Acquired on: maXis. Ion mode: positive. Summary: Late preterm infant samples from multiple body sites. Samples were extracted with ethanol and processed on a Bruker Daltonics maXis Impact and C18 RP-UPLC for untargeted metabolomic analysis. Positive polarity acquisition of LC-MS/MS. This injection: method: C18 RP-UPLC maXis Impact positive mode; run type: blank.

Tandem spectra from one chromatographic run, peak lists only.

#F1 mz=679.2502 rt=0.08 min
337.106 52
338.108 10
365.136 100
366.141 26
367.145 3
622.032 2

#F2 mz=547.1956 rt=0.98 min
233.079 15
337.104 100
338.108 23
339.111 2

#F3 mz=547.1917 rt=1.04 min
233.056 5
233.079 11
337.105 100
338.107 22
339.106 2

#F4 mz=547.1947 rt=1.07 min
233.081 12
337.105 100
338.107 19
339.110 4

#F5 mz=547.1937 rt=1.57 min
233.079 11
337.106 100
338.110 22
339.116 3

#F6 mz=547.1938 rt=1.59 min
233.080 12
234.077 3
337.105 100
338.107 21
339.104 2

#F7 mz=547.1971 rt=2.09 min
233.080 15
337.105 100
338.109 18
339.112 2

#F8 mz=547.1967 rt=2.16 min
233.080 12
285.063 3
337.104 100
338.108 23
339.112 3

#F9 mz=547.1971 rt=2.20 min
233.080 12
337.106 100
338.108 18
407.057 2

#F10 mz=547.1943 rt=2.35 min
215.020 2
233.078 13
234.082 4
337.105 100
338.107 22
339.112 4
340.126 2

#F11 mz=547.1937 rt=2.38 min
233.078 16
337.104 100
338.108 22

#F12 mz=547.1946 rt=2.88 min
233.079 18
234.082 4
337.105 100
338.111 20
339.108 2

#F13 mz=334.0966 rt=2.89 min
105.034 23
106.039 2
149.059 100
150.064 10
179.000 2
197.012 2
215.023 5

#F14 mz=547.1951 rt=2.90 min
233.078 11
234.081 2
337.105 100
338.107 21
339.109 3

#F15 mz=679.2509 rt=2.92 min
337.105 49
338.107 9
339.109 2
365.084 3
365.137 100
366.139 21
367.137 3

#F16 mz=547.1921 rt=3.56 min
233.080 13
337.021 2
337.103 100
338.107 24
339.103 3

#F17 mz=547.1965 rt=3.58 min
233.079 16
337.105 100
338.109 19
339.111 3
407.062 2

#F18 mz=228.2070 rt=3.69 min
77.039 4
95.049 12
105.035 100
106.038 9
119.002 4
149.060 99
150.065 9
160.995 8
179.004 15
197.013 32
215.022 37

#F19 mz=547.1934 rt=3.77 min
233.080 12
234.082 2
337.105 100
338.108 19
339.110 2

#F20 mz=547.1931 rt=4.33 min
233.078 11
234.084 3
337.105 100
338.109 17
339.108 3

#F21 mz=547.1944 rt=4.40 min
233.078 12
337.105 100
338.108 17
339.104 3

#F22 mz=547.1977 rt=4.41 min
233.080 15
234.082 3
337.105 100
338.108 15
339.106 3

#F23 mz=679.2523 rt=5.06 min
243.098 3
337.105 44
338.108 12
339.106 2
365.135 100
366.138 19
367.143 2

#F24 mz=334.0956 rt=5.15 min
105.034 38
106.037 5
149.060 100
150.063 11
215.024 4

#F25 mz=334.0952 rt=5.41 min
105.034 30
149.060 100
150.062 13
179.000 5
215.030 5

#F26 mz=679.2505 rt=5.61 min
337.106 61
338.109 12
365.136 100
366.140 25
367.139 4

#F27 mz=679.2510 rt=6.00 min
337.106 51
338.108 11
365.136 100
366.140 22
367.140 3

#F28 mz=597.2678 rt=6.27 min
283.152 63
284.154 14
337.105 100
338.108 23
339.106 4
365.134 6
407.058 10

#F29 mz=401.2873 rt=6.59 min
105.034 7
115.964 5
133.971 6
149.061 14
197.012 16
215.025 17
285.070 4
373.972 4
399.073 6
399.310 7
401.286 100

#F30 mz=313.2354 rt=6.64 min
105.034 37
106.036 2
149.060 100
150.064 4
215.023 2
313.234 14

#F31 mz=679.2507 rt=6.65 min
243.101 3
337.105 64
338.110 11
365.136 100
366.138 22
367.147 3

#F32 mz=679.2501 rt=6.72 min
337.105 57
338.109 10
339.112 1
365.136 100
366.138 26
367.144 4

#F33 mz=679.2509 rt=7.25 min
337.104 45
338.110 9
365.136 100
366.142 18
367.144 4

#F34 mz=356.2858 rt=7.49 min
163.070 17
356.289 100

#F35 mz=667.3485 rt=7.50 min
325.198 73
326.201 18
365.076 4
365.136 100
366.139 20
664.465 20
665.469 4

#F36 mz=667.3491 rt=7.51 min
325.155 4
325.198 58
326.203 16
337.103 7
355.283 4
365.136 100
366.136 19
367.133 4
663.469 9
664.470 37
665.477 9

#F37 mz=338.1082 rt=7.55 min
215.025 88
338.108 100

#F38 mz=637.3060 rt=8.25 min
133.104 1
147.115 7
189.164 1
239.046 3
260.992 1
283.110 1
325.197 1
337.025 27
337.103 2
338.025 2
393.087 34
394.090 5
411.099 2
449.147 1
469.122 5
470.120 2
525.180 26
526.187 8
581.243 100
582.247 23
583.249 6
637.305 38

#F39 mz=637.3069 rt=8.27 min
147.116 7
189.165 2
239.046 4
260.995 1
295.113 3
325.196 2
337.023 32
337.107 2
338.027 3
393.086 39
394.091 9
449.145 1
469.119 7
470.122 2
525.179 33
526.182 12
527.187 3
565.216 1
581.243 100
582.247 31
583.249 6
637.307 37

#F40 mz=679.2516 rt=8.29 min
337.027 3
337.105 49
338.106 10
339.109 3
365.136 100
366.141 24
367.142 5
393.089 5
525.180 10
581.241 25
582.250 10
583.255 3
637.306 25
638.307 8
677.403 3

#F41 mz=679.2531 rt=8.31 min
337.027 4
337.107 44
338.107 13
339.109 3
365.136 100
366.139 23
393.088 7
525.181 4
581.247 16
582.250 8
637.304 17
638.310 5
639.306 3

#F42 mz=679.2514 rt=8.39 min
337.027 1
337.106 46
338.109 8
339.112 1
365.136 100
366.138 20
367.138 4

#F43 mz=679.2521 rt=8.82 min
337.105 54
338.051 3
338.109 15
365.137 100
366.137 14
367.140 7

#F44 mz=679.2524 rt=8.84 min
337.107 44
338.111 9
365.136 100
366.143 23
367.144 3
677.408 3

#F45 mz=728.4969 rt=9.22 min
117.089 4
337.107 14
365.137 3
725.495 70
725.829 100
725.905 3
726.164 74
726.498 31
726.831 11
728.495 79

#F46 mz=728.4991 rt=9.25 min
166.129 4
337.108 8
725.496 84
725.717 4
725.832 100
726.169 64
726.501 27
726.831 15
728.497 45

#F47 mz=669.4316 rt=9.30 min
337.105 8
646.921 6
667.404 14
669.430 100

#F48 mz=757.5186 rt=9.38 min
755.466 4
757.517 100

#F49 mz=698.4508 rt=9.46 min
337.110 8
384.325 7
401.355 5
675.456 9
675.950 6
680.668 5
698.448 100

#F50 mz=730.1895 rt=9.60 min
87.045 5
108.088 8
117.093 15
137.105 13
157.122 11
166.127 10
175.134 10
186.125 6
233.172 5
447.290 10
505.334 9
563.380 5
619.411 6
621.415 6
704.992 5
726.153 5
726.500 5
727.473 100
727.975 79
728.478 25

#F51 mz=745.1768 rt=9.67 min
337.105 5
389.254 4
438.289 5
467.314 4
496.331 5
563.371 5
745.177 100

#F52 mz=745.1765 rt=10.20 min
117.092 9
175.134 6
262.130 6
438.286 5
496.323 5
745.178 100

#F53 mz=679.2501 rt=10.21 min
190.903 8
337.104 47
338.102 5
365.134 100
366.138 19
677.413 9

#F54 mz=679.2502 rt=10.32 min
270.875 5
288.878 6
337.106 57
338.112 8
365.137 100
366.140 16
677.410 11

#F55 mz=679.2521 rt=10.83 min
288.883 11
290.877 7
337.105 48
338.111 9
365.134 100
366.139 31
367.153 5
677.406 19

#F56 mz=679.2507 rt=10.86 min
190.904 4
270.872 5
286.885 6
288.879 4
337.102 40
338.111 11
365.137 100
366.138 22
677.396 11

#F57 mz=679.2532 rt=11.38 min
270.865 5
288.883 10
290.877 7
337.105 46
338.109 9
365.135 100
366.136 21
367.146 4
677.414 10

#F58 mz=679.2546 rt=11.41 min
288.878 9
290.875 8
337.106 65
338.108 16
365.136 100
366.143 35
367.137 6
677.402 19

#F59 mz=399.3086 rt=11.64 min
115.966 16
116.970 16
117.960 8
133.978 9
151.991 5
316.988 8
373.965 6
397.289 5
399.309 100

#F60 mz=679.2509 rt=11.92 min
337.104 49
338.107 11
365.098 11
365.137 100
366.138 25
367.141 4
677.410 8

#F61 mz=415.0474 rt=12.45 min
105.034 26
106.038 6
149.059 100
150.062 9
150.984 12
168.996 5
177.001 4
194.975 2
195.010 10
196.009 2
212.984 16
220.991 4
230.996 4
237.004 2
239.000 22
240.008 2
257.012 3
265.014 9
281.034 3
283.026 27
284.025 4
415.048 2
